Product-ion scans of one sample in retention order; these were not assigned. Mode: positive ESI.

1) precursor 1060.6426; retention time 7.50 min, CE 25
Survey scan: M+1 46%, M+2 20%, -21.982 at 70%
146.9814 1
856.5811 1
857.5744 3
866.4918 1
898.5834 6
1060.6451 100

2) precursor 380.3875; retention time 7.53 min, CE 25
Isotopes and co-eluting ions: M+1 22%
81.0701 2
85.1011 2
86.0602 3
90.9767 4
142.1225 2
156.1376 2
164.9205 3
195.1224 2
358.8062 1
380.3878 100

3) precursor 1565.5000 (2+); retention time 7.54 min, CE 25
308.1973 16
421.2799 29
492.3107 15
534.3643 16
605.3978 29
676.4370 25
747.4749 23
846.5453 30
959.6243 15
1565.4823 100

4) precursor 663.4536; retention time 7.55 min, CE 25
86.0968 2
124.9996 1
184.0729 100
185.0765 15
439.2027 8
495.2649 38
551.3275 28
607.3900 17

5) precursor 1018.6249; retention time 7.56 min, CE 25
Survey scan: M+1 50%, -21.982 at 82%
856.5736 10
1018.6258 100

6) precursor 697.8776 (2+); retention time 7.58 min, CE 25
204.0862 18
264.2681 100
441.7835 27
514.4586 46
520.5082 21
543.3228 90
543.8248 43
552.3279 51
552.8298 21
638.4510 56

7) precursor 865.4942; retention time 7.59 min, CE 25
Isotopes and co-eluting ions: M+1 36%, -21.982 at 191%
176.9914 1
184.0731 8
185.0759 1
286.9897 5
463.2185 19
481.2314 2
509.2030 71
527.2122 4
847.4847 1
865.4935 100

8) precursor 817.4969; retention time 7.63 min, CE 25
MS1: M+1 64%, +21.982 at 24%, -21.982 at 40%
184.0730 56
236.2375 11
264.2676 11
313.2726 22
415.2213 15
433.2316 52
487.2204 21
505.2316 64
799.4863 12
817.4902 100

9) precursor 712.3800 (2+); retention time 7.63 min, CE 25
86.0967 2
146.9815 2
184.0728 100
336.0657 7
529.4207 3
588.4942 1
653.4147 2
712.3762 5
1087.6833 4
1088.6871 3

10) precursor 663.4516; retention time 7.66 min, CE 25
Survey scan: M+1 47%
86.0968 3
125.0000 1
184.0729 100
185.0766 13
383.1413 2
439.2024 13
495.2649 63
551.3271 47
607.3895 29
663.4548 7

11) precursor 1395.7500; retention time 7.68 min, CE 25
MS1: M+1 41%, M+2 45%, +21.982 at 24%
261.0279 24
279.0380 37
464.1069 43
465.1084 18
542.3002 48
543.3024 28
901.5691 20
1088.6917 20
1103.6572 21
1104.6603 100

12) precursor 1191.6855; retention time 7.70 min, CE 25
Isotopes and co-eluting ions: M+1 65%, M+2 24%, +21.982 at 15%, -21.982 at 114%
261.0276 15
279.0381 22
321.0477 5
380.2461 4
542.2991 29
722.5526 3
884.6047 100
900.5760 17
1147.6979 3
1191.6680 45

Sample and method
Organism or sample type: Homo sapiens
Instrument: ABI Sciex 6600 TripleTOF
Study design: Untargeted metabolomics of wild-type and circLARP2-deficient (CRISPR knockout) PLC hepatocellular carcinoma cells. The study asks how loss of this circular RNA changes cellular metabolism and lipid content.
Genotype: wild type
Strain: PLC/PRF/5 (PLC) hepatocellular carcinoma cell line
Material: Cultured cells
Run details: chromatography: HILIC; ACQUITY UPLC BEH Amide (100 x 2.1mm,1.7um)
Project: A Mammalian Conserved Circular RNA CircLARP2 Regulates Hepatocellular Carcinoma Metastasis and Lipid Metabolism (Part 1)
